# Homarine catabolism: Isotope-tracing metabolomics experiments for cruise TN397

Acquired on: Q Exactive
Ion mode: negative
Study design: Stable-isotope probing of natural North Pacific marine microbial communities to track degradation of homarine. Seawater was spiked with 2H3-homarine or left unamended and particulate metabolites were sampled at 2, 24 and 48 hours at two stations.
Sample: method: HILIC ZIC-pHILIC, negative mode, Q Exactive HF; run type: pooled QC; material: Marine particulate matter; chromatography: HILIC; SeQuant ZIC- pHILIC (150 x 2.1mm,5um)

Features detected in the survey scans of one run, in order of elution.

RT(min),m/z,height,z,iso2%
1.92,155.0354,1.1e5,-,-
1.92,119.0352,1.0e5,-,-
1.92,210.0781,1.0e5,-,-
1.92,219.0521,9.3e4,-,-
1.92,243.0998,6.9e4,-,-
1.94,157.0861,1.8e5,-,-
1.94,203.0931,8.1e4,-,-
1.94,93.0194,6.3e4,-,-
1.94,224.0941,4.8e4,-,-
1.94,118.0036,4.0e4,-,-
1.95,214.0805,1.2e5,-,-
1.95,199.1047,1.2e5,-,-
1.95,68.0242,7.4e4,-,-
1.95,238.1275,7.2e4,-,-
1.95,99.0076,5.2e4,-,-
1.97,112.0141,4.3e4,-,-
1.97,255.0998,4.1e4,-,-
1.98,245.1030,1.8e5,-,-
1.98,143.0704,1.3e5,-,-
1.98,93.0276,8.2e4,-,-
1.98,215.6197,7.5e4,-,-
1.98,94.0035,7.4e4,-,-
1.98,150.0299,7.1e4,-,-
1.98,227.1398,5.9e4,-,-
1.98,96.0192,5.6e4,-,-
1.98,126.0298,5.5e4,-,-
1.98,189.0888,4.6e4,-,-
1.98,132.0193,4.4e4,-,-
1.98,226.9738,4.2e4,-,-
2.00,173.1176,1.7e5,-,-
2.00,169.0508,9.7e4,-,-
2.00,199.0733,9.2e4,-,-
2.00,291.1088,8.5e4,-,-
2.00,227.1045,6.0e4,-,-
2.00,128.0343,5.9e4,-,-
2.00,116.9334,4.9e4,-,-
2.00,119.0478,4.8e4,-,-
2.03,215.1179,1.5e5,-,-
2.03,169.0863,8.6e4,-,-
2.03,230.1046,8.2e4,-,-
2.03,248.7660,7.8e4,-,-
2.03,211.9118,6.5e4,-,-
2.03,191.0569,4.9e4,-,-
2.03,140.0707,4.3e4,-,-
2.03,125.0597,4.2e4,-,-
2.04,115.0389,2.0e5,-,-
2.04,119.0604,1.8e5,-,-
2.04,164.0821,1.1e5,-,-
2.04,176.0823,9.3e4,-,-
2.04,97.0283,4.9e4,-,-
2.04,126.0662,4.6e4,-,-
2.04,115.0026,4.2e4,-,-
2.06,199.0609,1.4e5,-,-
2.06,158.0351,4.4e4,-,-
2.07,284.2678,1.2e5,-,-
2.07,114.9351,1.1e5,-,-
2.09,151.0391,3.0e5,-,-
2.09,175.0016,7.9e4,-,-
2.10,136.0156,1.2e5,-,-
2.10,162.9021,1.2e5,-,-
2.10,235.1088,7.6e4,-,-
2.10,164.8991,7.0e4,-,-
2.10,154.0613,6.1e4,-,-
2.10,131.0434,6.0e4,-,-
2.10,103.0290,5.0e4,-,-
2.10,147.0554,4.3e4,-,-
2.10,193.0725,4.0e4,-,-
2.12,227.2015,5.0e4,-,-
2.13,193.1077,1.9e5,-,-
2.13,105.0546,1.1e5,-,-
2.13,61.0361,9.4e4,-,-
2.13,150.0299,6.9e4,-,-
2.13,211.0733,5.9e4,-,-
2.15,117.0197,1.1e5,-,-
2.16,237.1242,3.6e5,-,-
2.16,131.0704,8.8e4,-,-
2.16,248.7656,7.6e4,-,-
2.16,249.1780,6.8e4,-,-
2.16,113.0233,6.2e4,-,-
2.18,161.0824,1.8e5,-,-
2.18,228.0695,5.7e4,-,-
2.19,128.0832,7.1e4,-,-
2.19,110.0712,5.3e4,-,-
2.19,116.0343,4.9e4,-,-
2.21,200.0938,1.5e5,-,-
2.21,283.1187,1.4e5,-,-
2.21,156.9956,1.1e5,-,-
2.21,336.3276,8.0e4,-,-
2.21,197.0819,5.7e4,-,-
2.22,92.0205,5.1e5,-,-
2.22,76.9868,3.6e5,-,-
2.22,201.1240,2.5e5,-,-
2.22,190.0729,1.8e5,-,-
2.22,213.0890,1.4e5,-,-
2.22,114.9352,1.0e5,-,-
2.22,176.0937,7.5e4,-,-
2.22,225.1607,6.9e4,-,-
2.22,473.2833,5.4e4,-,-
2.22,151.0504,5.1e4,-,-
2.22,158.0815,4.6e4,-,-
